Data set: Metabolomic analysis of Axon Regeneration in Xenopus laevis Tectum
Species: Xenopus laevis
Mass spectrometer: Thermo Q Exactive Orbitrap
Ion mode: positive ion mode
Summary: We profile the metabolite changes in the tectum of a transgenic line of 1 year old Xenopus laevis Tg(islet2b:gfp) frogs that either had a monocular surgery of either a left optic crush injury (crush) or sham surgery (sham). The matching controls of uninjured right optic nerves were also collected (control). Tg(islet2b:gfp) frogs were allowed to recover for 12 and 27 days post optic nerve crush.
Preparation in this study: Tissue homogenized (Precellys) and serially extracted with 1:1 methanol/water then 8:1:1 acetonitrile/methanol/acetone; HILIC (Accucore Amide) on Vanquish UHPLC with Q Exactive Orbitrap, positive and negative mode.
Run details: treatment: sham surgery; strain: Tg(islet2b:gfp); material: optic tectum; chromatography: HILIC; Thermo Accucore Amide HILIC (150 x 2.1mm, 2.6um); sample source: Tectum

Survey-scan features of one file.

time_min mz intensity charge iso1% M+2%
3.19 272.1846 7.6e5 1 14 -
3.19 854.5666 6.1e5 1 68 19
3.19 530.2858 4.4e5 - - -
3.19 793.5908 3.9e5 - - -
3.19 120.0555 3.8e5 - - -
3.19 852.5503 2.7e5 1 79 -
3.19 830.5667 2.2e5 1 64 -
3.19 83.0681 1.8e5 - - -
3.19 92.5081 1.4e5 - - -
3.19 828.5498 1.2e5 - - -
3.19 482.2861 1.0e5 - - -
3.19 556.3014 7.9e4 - - -
3.19 92.8434 7.4e4 - - -
3.19 89.3935 7.4e4 - - -
3.20 778.5354 5.5e5 - - -
3.20 784.5723 5.2e5 - - -
3.20 836.6032 3.8e5 - - -
3.20 89.7290 3.1e5 - - -
3.20 83.0561 3.0e5 - - -
3.20 790.5716 2.5e5 1 61 -
3.20 142.1222 1.5e5 - - -
3.20 89.8414 1.4e5 - - -
3.20 816.5871 1.1e5 - - -
3.20 89.9529 7.5e4 - - -
3.20 243.1484 7.5e4 - - -
3.20 802.5345 7.3e4 - - -
3.22 100.0871 6.5e5 - - -
3.22 152.0814 5.8e5 - - -
3.22 138.1216 4.4e5 - - -
3.22 84.5074 2.4e5 - - -
3.22 168.0762 7.6e4 - - -
3.22 186.1483 7.5e4 - - -
3.24 91.1135 8.5e5 - - -
3.24 72.0813 5.4e5 - - -
3.24 80.0499 3.9e5 - - -
3.24 81.6165 9.1e4 - - -
3.26 806.6005 9.8e4 - - -
3.26 81.1697 8.3e4 - - -
3.27 81.6171 1.7e5 - - -
3.27 796.6095 9.0e4 - - -
3.29 81.3936 1.0e6 - - -
3.29 81.3929 2.9e5 - - -
3.29 84.3957 9.0e4 - - -
3.29 646.4057 8.5e4 - - -
3.33 84.6196 8.1e5 - - -
3.33 81.5051 6.9e5 - - -
3.33 96.0558 3.7e5 - - -
3.33 740.4839 1.9e5 1 43 -
3.33 84.7311 1.7e5 - - -
3.34 80.0499 5.6e5 - - -
3.34 700.4527 2.4e5 - - -
3.34 90.0653 7.9e4 - - -
3.34 698.4368 7.7e4 - - -
3.36 704.5200 9.5e5 1 43 -
3.36 772.6190 7.8e5 1 55 14
3.36 89.6175 6.9e5 - - -
3.36 792.5875 6.4e5 - - -
3.36 794.6037 6.2e5 1 48 -
3.36 756.5514 6.2e5 1 43 -
3.36 716.5563 5.6e5 1 46 -
3.36 84.2843 3.6e5 - - -
3.36 82.9550 3.5e5 - - -
3.36 81.6176 3.5e5 - - -
3.36 86.9509 3.4e5 - - -
3.36 779.5391 3.2e5 - - -
3.36 772.5821 2.4e5 1 35 -
3.36 754.5355 2.4e5 1 59 -
3.36 86.7269 2.2e5 - - -
3.36 89.6167 2.2e5 - - -
3.36 660.4210 2.0e5 1 47 -
3.36 766.5724 2.0e5 1 60 -
3.36 81.6166 2.0e5 - - -
3.36 87.3988 1.7e5 - - -
3.36 737.5765 1.6e5 - - -
3.36 770.6037 1.6e5 1 43 -
3.36 89.8415 1.5e5 - - -
3.36 87.0624 1.3e5 - - -
3.36 81.7291 1.3e5 - - -
3.36 714.4676 1.3e5 - - -
3.36 190.1434 1.3e5 - - -
3.36 728.5196 1.2e5 - - -
3.36 86.9501 1.2e5 - - -
3.36 764.5561 1.1e5 - - -
3.36 89.7282 1.1e5 - - -
3.36 86.0240 1.1e5 - - -
3.36 184.0726 1.1e5 - - -
3.36 774.5984 1.0e5 - - -
3.36 86.8384 1.0e5 - - -
3.36 89.8406 9.9e4 - - -
3.36 82.9543 9.7e4 - - -
3.36 837.6106 9.5e4 - - -
3.36 78.5031 9.2e4 - - -
3.36 79.8404 9.0e4 - - -
3.36 752.5189 8.9e4 - - -
3.36 183.1359 8.5e4 - - -
3.36 87.5103 7.8e4 - - -
3.36 550.3483 7.4e4 - - -
3.38 100.0871 7.9e5 - - -
3.38 83.0563 3.0e5 - - -
3.38 720.5525 1.4e5 - - -
3.38 444.3305 8.2e4 - - -
3.38 791.6229 7.6e4 - - -
3.38 87.6227 7.2e4 - - -
3.40 80.0499 6.2e5 - - -
3.41 94.0654 4.7e5 - - -
3.41 81.5045 2.6e5 - - -
3.41 814.6294 1.2e5 - - -
3.43 747.5709 3.9e5 - - -
3.43 84.6190 3.1e5 - - -
3.43 790.6200 2.2e5 - - -
3.43 718.5373 1.8e5 - - -
3.43 81.7291 1.5e5 - - -
3.43 732.5798 1.4e5 - - -
3.43 742.5720 1.3e5 - - -
3.43 674.4366 1.2e5 - - -
3.43 678.5046 1.1e5 - - -
3.43 78.5030 9.3e4 - - -
3.43 701.4558 9.3e4 - - -
3.43 837.6146 8.5e4 - - -
3.43 634.4418 7.1e4 - - -
3.45 96.0576 1.3e5 - - -
3.47 84.0578 8.6e5 - - -
3.47 72.0813 4.7e5 - - -
3.48 240.0269 8.6e4 - - -
3.48 679.4713 8.3e4 - - -
3.48 524.3329 8.3e4 - - -
3.48 652.4430 7.7e4 - - -
3.52 83.0564 2.8e5 - - -
3.54 620.3900 2.4e5 1 55 -
3.54 200.1655 1.9e5 - - -
3.54 732.5239 1.5e5 - - -
3.54 719.5390 8.9e4 - - -
3.54 760.5361 8.8e4 - - -
3.54 564.8880 8.6e4 - - -
3.55 650.4369 1.0e6 1 36 -
3.55 78.5031 8.4e4 - - -
3.57 707.5392 9.2e5 1 27 -
3.57 248.2211 6.9e5 1 14 -
3.57 622.4057 4.8e5 - - -
3.57 636.4576 1.9e5 - - -
3.57 678.4685 1.8e5 - - -
3.57 316.3198 1.7e5 - - -
3.57 690.5407 1.5e5 - - -
3.57 676.4528 1.4e5 - - -
3.57 902.5724 1.3e5 1 46 -
3.57 578.9033 1.2e5 - - -
3.57 733.5892 1.2e5 - - -
3.57 720.5889 1.0e5 - - -
3.57 312.2885 1.0e5 - - -
3.57 761.6210 9.8e4 - - -
3.57 463.3514 9.1e4 - - -
3.57 464.3453 8.6e4 - - -
3.57 566.3434 8.4e4 - - -
3.57 520.3310 8.3e4 - - -
3.57 721.5546 7.9e4 - - -
3.57 649.4247 7.7e4 - - -
3.57 272.2768 7.1e4 - - -
3.59 464.3120 1.7e5 - - -
3.59 643.4035 7.5e4 - - -
3.66 883.5290 1.2e5 - - -
3.66 528.3068 1.1e5 - - -
3.66 142.1586 8.4e4 - - -
3.68 502.2910 9.6e5 1 29 -
3.68 648.4213 2.0e5 - - -
3.68 501.2787 1.2e5 - - -
3.68 687.9314 1.1e5 - - -
3.68 184.1690 7.4e4 - - -
3.69 219.1484 2.4e5 - - -
3.69 77.0714 1.8e5 - - -
3.71 106.0526 8.3e4 - - -
3.76 83.0687 1.7e5 - - -
3.78 500.2753 4.2e5 - - -
3.78 703.5723 3.2e5 1 39 -
3.78 195.1486 2.8e5 - - -
3.78 687.4293 1.2e5 - - -
3.78 210.1482 1.2e5 - - -
3.78 665.4169 9.9e4 2 68 -
3.78 330.2990 7.5e4 - - -
3.78 101.1092 7.4e4 - - -
3.80 542.3222 6.7e5 1 33 -
3.80 880.5091 5.8e5 1 57 -
3.80 836.5403 4.8e5 1 52 -
3.80 731.6036 3.7e5 1 58 -
3.80 480.3067 2.6e5 - - -
3.80 482.3223 2.6e5 1 28 -
3.80 454.2912 2.3e5 1 26 -
3.80 126.1275 2.0e5 - - -
3.80 570.3538 1.7e5 - - -
3.80 101.1075 1.6e5 - - -
3.80 378.1967 1.5e5 - - -
3.80 236.1498 1.4e5 - - -
3.80 184.0728 1.2e5 - - -
3.80 709.4433 1.1e5 2 81 -
3.80 508.3380 9.5e4 - - -
3.80 335.2447 8.2e4 - - -
3.80 225.1590 7.8e4 - - -
3.80 128.1431 7.7e4 - - -
3.80 741.4869 7.3e4 - - -
3.80 478.2913 7.0e4 - - -
3.85 83.0569 2.3e5 - - -
3.85 520.3384 2.1e5 1 33 -
3.85 661.4245 7.3e4 - - -
3.87 98.0432 1.6e5 - - -
3.87 580.3588 1.5e5 - - -
3.87 731.9578 8.8e4 - - -
3.89 83.0563 3.1e5 - - -
3.89 182.1031 2.5e5 - - -
3.89 139.0691 1.4e5 - - -
3.89 111.0553 7.1e4 - - -
3.90 202.1794 3.6e5 - - -
3.90 233.1739 2.2e5 - - -
3.90 100.1138 1.4e5 - - -
3.90 79.0421 1.3e5 - - -
3.90 146.0807 8.4e4 - - -
3.92 83.0572 2.3e5 - - -
3.92 83.0691 1.7e5 - - -
3.92 224.1849 7.3e4 - - -
3.94 171.1486 2.7e5 - - -
3.94 508.3743 9.9e4 - - -
3.94 492.3066 8.0e4 - - -
3.94 665.4166 7.8e4 - - -
3.95 524.3693 5.7e5 1 32 -
3.95 775.4821 1.4e5 2 58 -
3.95 343.2943 1.2e5 - - -
3.95 634.4056 1.2e5 - - -
3.95 191.1536 7.6e4 - - -
3.95 679.4714 7.1e4 - - -
3.97 103.1312 2.3e5 - - -
3.97 124.1119 2.0e5 - - -
3.97 193.1330 2.0e5 - - -
3.97 144.1379 1.8e5 - - -
3.97 623.4089 1.7e5 - - -
3.97 468.3067 1.7e5 - - -
3.97 100.1139 1.4e5 - - -
3.97 412.2079 1.2e5 - - -
3.97 100.0759 1.2e5 - - -
3.97 200.1654 8.3e4 - - -
4.02 250.2004 4.0e5 - - -
4.04 83.0532 1.8e5 - - -
4.04 83.0685 1.6e5 - - -
4.04 90.0552 8.4e4 - - -
4.08 269.0870 4.8e5 - - -
4.08 114.1277 2.9e5 - - -
4.08 324.1500 2.9e5 - - -
4.08 159.1568 2.8e5 - - -
4.08 240.1797 2.6e5 - - -
4.08 300.2006 2.5e5 - - -
4.08 314.3041 2.3e5 - - -
4.08 388.2526 2.2e5 - - -
4.08 127.1227 2.1e5 - - -
4.08 158.1171 2.1e5 - - -
4.08 317.2787 1.9e5 - - -
4.08 315.2631 1.9e5 - - -
4.08 127.0863 1.8e5 - - -
4.08 196.1438 1.8e5 - - -
4.08 152.0562 1.7e5 - - -
4.08 348.2091 1.7e5 - - -
4.08 476.3050 1.6e5 - - -
4.08 664.4609 1.5e5 1 51 -
4.08 594.3746 1.5e5 - - -
4.08 200.1655 1.4e5 - - -
4.08 178.1221 1.3e5 - - -
4.08 345.3099 1.3e5 - - -
4.08 731.4558 1.2e5 - - -
4.08 444.3303 1.2e5 - - -
4.08 226.1277 1.2e5 - - -
4.08 210.1594 1.1e5 - - -
4.08 172.1690 9.9e4 - - -
4.08 665.4168 9.8e4 - - -
4.08 312.2157 9.7e4 - - -
4.08 457.2926 9.4e4 - - -
4.08 165.1381 8.9e4 - - -
4.08 841.5208 8.9e4 - - -
4.08 220.2053 8.2e4 - - -
4.08 114.1042 7.6e4 - - -
4.08 142.1586 7.3e4 - - -
4.09 146.1171 8.3e5 - - -
4.09 139.1226 5.6e5 - - -
4.09 141.1018 5.2e5 - - -
4.09 168.1126 5.1e5 - - -
4.09 182.1283 5.0e5 - - -
4.09 143.1175 4.5e5 - - -
4.09 308.2419 4.5e5 - - -
4.09 155.1174 4.3e5 - - -
4.09 333.3332 3.4e5 - - -
4.09 88.1124 3.4e5 - - -
4.09 251.1844 3.3e5 - - -
4.09 268.2108 3.2e5 - - -
4.09 170.1282 3.0e5 - - -
4.09 182.1898 3.0e5 - - -
4.09 115.1229 2.8e5 - - -
4.09 344.2266 2.7e5 - - -
4.09 85.0764 2.6e5 - - -
4.09 257.3023 2.5e5 - - -
4.09 576.4085 2.4e5 1 28 -
4.09 99.0919 2.3e5 - - -
4.09 532.3825 2.3e5 1 33 -
4.09 296.2421 2.1e5 - - -
4.09 159.1123 2.1e5 - - -
4.09 352.1810 2.0e5 - - -
4.09 166.1221 1.7e5 - - -
4.09 797.4951 1.6e5 2 48 -
4.09 184.1439 1.5e5 - - -
4.09 135.0146 1.5e5 - - -
4.09 130.0972 1.5e5 - - -
4.09 488.3565 1.4e5 - - -
4.09 167.1174 1.3e5 - - -
4.09 135.1139 1.3e5 - - -
4.09 153.1381 1.2e5 - - -
4.09 190.1068 1.2e5 - - -
4.09 198.1119 1.2e5 - - -
4.09 132.0805 1.2e5 - - -
4.09 319.2944 1.2e5 - - -
4.09 206.1744 1.1e5 - - -
4.09 73.0765 1.0e5 - - -
4.09 753.4691 9.3e4 2 98 -
4.09 152.1065 9.2e4 - - -
4.09 291.2154 9.2e4 - - -
4.09 312.2885 9.2e4 - - -
4.09 228.2314 9.1e4 - - -
4.09 348.3248 9.0e4 - - -
4.09 182.0807 9.0e4 - - -
4.09 173.1068 8.8e4 - - -
4.09 819.5075 8.7e4 - - -
4.09 95.0621 8.6e4 - - -
4.09 368.4238 8.3e4 - - -
4.09 463.3514 8.1e4 - - -
4.09 177.1381 7.7e4 - - -
4.09 180.1741 7.7e4 - - -
4.09 244.2263 7.2e4 - - -
4.09 157.1331 7.1e4 - - -
4.11 87.0556 2.1e5 - - -
4.11 130.0860 1.1e5 - - -
4.13 98.0966 1.5e5 - - -
4.13 119.1444 8.0e4 - - -
4.15 790.6040 1.3e5 - - -
4.15 112.0757 1.0e5 - - -
4.15 554.3910 8.9e4 - - -
4.16 818.6353 1.4e5 - - -
4.18 295.1279 9.9e4 - - -
4.23 195.0983 1.1e5 - - -
4.27 115.0865 1.6e5 - - -
4.27 123.0915 1.1e5 - - -
4.27 83.0683 9.7e4 - - -
4.27 135.0913 7.7e4 - - -
4.29 117.1134 7.3e5 - - -
4.29 296.2089 4.2e5 1 18 27
4.29 160.1327 2.0e5 - - -
4.29 212.1517 1.5e5 - - -
4.29 114.0913 1.3e5 - - -
4.29 218.1856 8.4e4 - - -
4.30 338.1484 2.6e5 - - -
4.30 168.1257 2.5e5 - - -
4.30 322.2399 1.2e5 - - -
4.30 176.1389 1.2e5 - - -
4.30 140.0945 9.2e4 - - -
4.30 138.0909 9.0e4 - - -
4.30 819.6387 8.5e4 - - -
4.30 130.1053 7.3e4 - - -
4.30 721.5041 7.1e4 - - -
4.32 206.1017 1.9e5 - - -
4.34 74.0605 2.0e5 - - -
4.34 427.2444 2.0e5 - - -
4.34 104.0707 1.5e5 - - -
4.34 70.0656 1.0e5 - - -
4.34 86.0604 8.1e4 - - -
4.36 167.1538 4.2e5 - - -
4.36 232.1147 2.3e5 - - -
4.36 130.1224 1.5e5 - - -
4.36 224.1750 1.2e5 - - -
4.37 337.1451 1.0e6 - - -
4.37 129.1020 9.2e5 - - -
4.37 254.1589 6.3e5 - - -
4.37 521.3334 4.0e5 1 26 26
4.37 236.1292 1.5e5 - - -
4.37 254.1397 1.3e5 - - -
4.37 164.0912 1.2e5 - - -
4.37 246.1692 8.6e4 - - -
4.39 101.0711 4.0e5 - - -
4.39 485.3568 3.1e5 1 32 -
4.39 134.0808 2.8e5 - - -
4.39 585.3724 8.0e4 - - -
4.41 95.0242 7.0e5 - - -
4.41 84.0811 2.2e5 - - -
4.41 151.0960 9.8e4 - - -
4.41 163.1225 8.0e4 - - -
4.41 89.0978 7.7e4 - - -
4.43 238.1277 1.1e5 - - -
4.43 83.0688 9.7e4 - - -
4.44 165.0504 1.7e5 - - -
4.44 227.0331 1.1e5 - - -
4.44 441.3307 1.1e5 - - -
4.44 176.0912 1.1e5 - - -
4.44 206.0768 9.6e4 - - -
4.44 300.2767 8.7e4 - - -
4.50 83.0685 1.4e5 - - -
4.51 205.0965 5.4e5 - - -
4.51 134.1172 4.7e5 - - -
4.51 181.0278 4.6e5 - - -
4.51 131.0812 4.1e5 - - -
